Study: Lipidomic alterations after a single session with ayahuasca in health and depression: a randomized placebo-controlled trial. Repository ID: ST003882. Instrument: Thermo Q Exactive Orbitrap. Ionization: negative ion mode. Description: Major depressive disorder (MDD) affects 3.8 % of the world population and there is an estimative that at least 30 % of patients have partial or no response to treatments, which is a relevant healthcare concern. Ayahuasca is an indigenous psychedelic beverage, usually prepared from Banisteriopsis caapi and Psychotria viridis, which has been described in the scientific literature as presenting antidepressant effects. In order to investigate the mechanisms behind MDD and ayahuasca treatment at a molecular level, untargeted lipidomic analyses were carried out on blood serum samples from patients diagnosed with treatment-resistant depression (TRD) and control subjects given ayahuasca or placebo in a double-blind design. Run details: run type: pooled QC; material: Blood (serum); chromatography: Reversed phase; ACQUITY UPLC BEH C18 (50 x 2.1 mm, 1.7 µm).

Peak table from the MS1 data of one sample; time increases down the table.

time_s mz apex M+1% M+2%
45 410.7321 1.2e5 - -
45 386.7149 1.2e5 - -
45 159.0298 1.2e5 - -
45 357.0074 1.1e5 - -
45 272.7952 1.1e5 - -
45 203.0926 8.8e4 - -
45 303.1449 8.7e4 - -
45 503.0304 8.3e4 - -
45 259.0823 8.1e4 - -
45 412.7289 7.7e4 - -
45 175.0247 7.4e4 - -
46 282.9710 3.9e5 - -
46 266.8040 3.5e5 - -
46 150.8866 3.5e5 - -
46 270.7980 3.3e5 - -
46 307.0824 3.3e5 - -
46 169.8338 3.3e5 - -
46 167.8367 3.0e5 - -
46 152.8837 2.8e5 - -
46 132.9544 2.6e5 - -
46 259.0281 2.6e5 - -
46 245.0488 2.5e5 - -
46 156.9157 2.4e5 - -
46 165.0053 2.4e5 - -
46 236.8562 2.3e5 - -
46 189.0405 2.3e5 - -
46 425.0530 2.2e5 30 54
46 255.0876 2.1e5 - -
46 352.7733 2.1e5 - -
46 147.0298 2.0e5 - -
46 294.8148 2.0e5 - -
46 258.9161 1.8e5 - -
46 326.7593 1.7e5 - -
46 216.9093 1.6e5 - -
46 328.7564 1.5e5 - -
46 202.9969 1.5e5 - -
46 281.9737 1.5e5 - -
46 350.7763 1.4e5 - -
46 125.9000 1.3e5 - -
46 217.1081 1.2e5 - -
46 257.1030 1.1e5 - -
46 115.0037 1.1e5 - -
46 444.6744 1.1e5 - -
46 384.7181 1.0e5 - -
46 178.8976 1.0e5 - -
46 225.1132 9.3e4 - -
46 253.1444 8.9e4 - -
46 141.0026 7.7e4 - -
46 257.1759 6.9e4 - -
46 289.1294 6.8e4 - -
46 274.9621 6.4e4 - -
46 431.2279 6.2e4 - -
46 178.9632 3.7e5 - -
46 176.9006 2.8e5 - -
46 178.0510 2.7e5 - -
46 239.0922 2.2e5 - -
46 165.0192 2.2e5 - -
46 245.1029 2.1e5 - -
46 131.0350 2.0e5 - -
46 133.0142 1.5e5 - -
46 227.0924 1.5e5 - -
46 231.0872 1.4e5 - -
46 230.9163 1.3e5 - -
46 194.9556 1.2e5 - -
46 198.9755 1.2e5 - -
46 397.2050 9.5e4 - -
46 258.9037 9.1e4 - -
46 274.8970 8.5e4 - -
46 232.9140 8.0e4 - -
46 490.9575 7.3e4 - -
46 269.1394 7.2e4 - -
46 445.2076 6.8e4 - -
47 270.8985 4.1e5 - -
47 444.8633 3.9e5 - -
47 412.8736 3.8e5 - -
47 141.0111 3.5e5 - -
47 182.0320 2.5e5 - -
47 369.1741 2.4e5 - -
47 430.8351 2.1e5 - -
47 350.8499 1.3e5 - -
47 290.8835 1.2e5 - -
47 127.0765 1.0e5 - -
47 301.1293 9.2e4 - -
47 255.1238 7.6e4 - -
47 215.1651 6.9e4 - -
47 143.0349 6.8e4 - -
48 380.0326 2.9e5 - -
48 406.9360 1.6e5 - -
48 451.8753 1.4e5 - -
48 130.9922 1.3e5 - -
48 267.1239 1.3e5 - -
48 372.8860 1.2e5 - -
48 362.9818 1.1e5 - -
48 181.0506 8.1e4 - -
48 312.9196 6.7e4 - -
48 315.1450 1.9e5 - -
48 140.9129 1.8e5 - -
48 282.9483 1.6e5 - -
48 117.0558 1.3e5 - -
48 142.9097 1.2e5 - -
48 128.0046 1.2e5 - -
48 179.0713 7.6e4 - -
49 137.0356 1.7e5 - -
49 307.9930 1.6e5 - -
49 149.0607 1.1e5 - -
49 103.0401 9.3e4 - -
49 116.9345 6.6e4 - -
50 125.0431 1.1e5 - -
51 283.0287 6.2e4 - -
51 242.1761 3.1e5 - -
51 311.1401 1.6e5 - -
51 309.1706 7.1e4 - -
52 146.9598 1.4e5 - -
52 263.0125 8.7e4 - -
52 163.0764 8.4e4 - -
52 337.9650 7.0e4 - -
52 284.9905 6.3e4 - -
53 269.1312 2.9e5 - -
53 358.9453 2.7e5 - -
53 236.1053 2.1e5 - -
53 141.0609 2.0e5 - -
53 375.1787 2.0e5 - -
53 146.0459 1.6e5 - -
53 297.0079 1.3e5 - -
53 221.1546 1.1e5 - -
53 187.1340 1.1e5 - -
53 172.9500 8.8e4 - -
53 339.2902 7.8e4 - -
53 131.0614 7.1e4 - -
53 167.0712 6.7e4 - -
53 301.1656 6.6e4 - -
54 265.1480 4.1e5 - -
54 396.1460 7.3e4 - -
54 345.1554 6.2e4 - -
54 312.1719 2.0e5 - -
54 316.9243 1.8e5 - -
54 239.1289 1.8e5 - -
54 151.0260 1.5e5 - -
54 556.8568 1.5e5 - -
54 467.3126 1.2e5 - -
54 304.9641 1.1e5 - -
54 393.1714 1.0e5 - -
54 654.8080 1.0e5 - -
54 241.0566 8.1e4 - -
54 298.1564 7.9e4 - -
54 176.9836 7.5e4 - -
54 195.1389 7.5e4 - -
54 468.3075 6.6e4 - -
54 425.0530 6.5e4 - -
55 418.9671 2.1e5 - -
55 396.8763 1.7e5 - -
55 332.8839 1.4e5 - -
55 352.9487 1.2e5 - -
55 327.0004 8.6e4 - -
55 452.0721 8.0e4 - -
55 616.8233 7.5e4 - -
55 456.8429 7.4e4 - -
55 415.2336 7.0e4 - -
55 436.8579 6.7e4 - -
56 496.8903 1.7e5 26 -
56 257.0519 1.0e5 - -
56 334.9927 9.7e4 - -
56 516.8094 8.2e4 - -
56 341.1087 8.1e4 - -
56 340.2032 7.0e4 - -
56 153.0921 7.0e4 - -
56 340.9668 7.0e4 - -
56 401.1297 6.4e4 - -
57 101.0245 3.1e5 - -
57 279.0390 1.1e5 - -
57 149.0454 1.1e5 - -
57 262.9896 1.0e5 - -
57 275.9712 9.0e4 - -
57 306.0578 8.5e4 - -
57 416.8840 8.2e4 - -
57 537.3465 7.0e4 - -
57 479.9341 6.8e4 - -
57 239.0772 3.9e5 - -
57 119.0350 3.9e5 - -
57 113.0244 3.7e5 - -
57 223.0823 3.7e5 - -
57 143.0348 3.2e5 - -
57 140.9719 2.2e5 - -
57 199.0379 1.8e5 - -
57 131.0350 1.6e5 - -
57 373.0102 1.4e5 - -
57 243.0619 1.3e5 - -
57 163.0613 9.0e4 - -
57 293.0488 7.6e4 - -
57 168.9993 6.5e4 - -
57 225.0242 6.3e4 - -
58 171.0275 3.2e5 - -
58 221.0666 1.5e5 - -
58 225.0617 7.3e4 - -
59 124.0074 3.6e5 - -
59 381.0091 3.4e5 - -
59 174.0019 3.2e5 - -
59 291.0077 2.0e5 - -
59 306.0265 1.8e5 - -
59 469.0290 1.6e5 - -
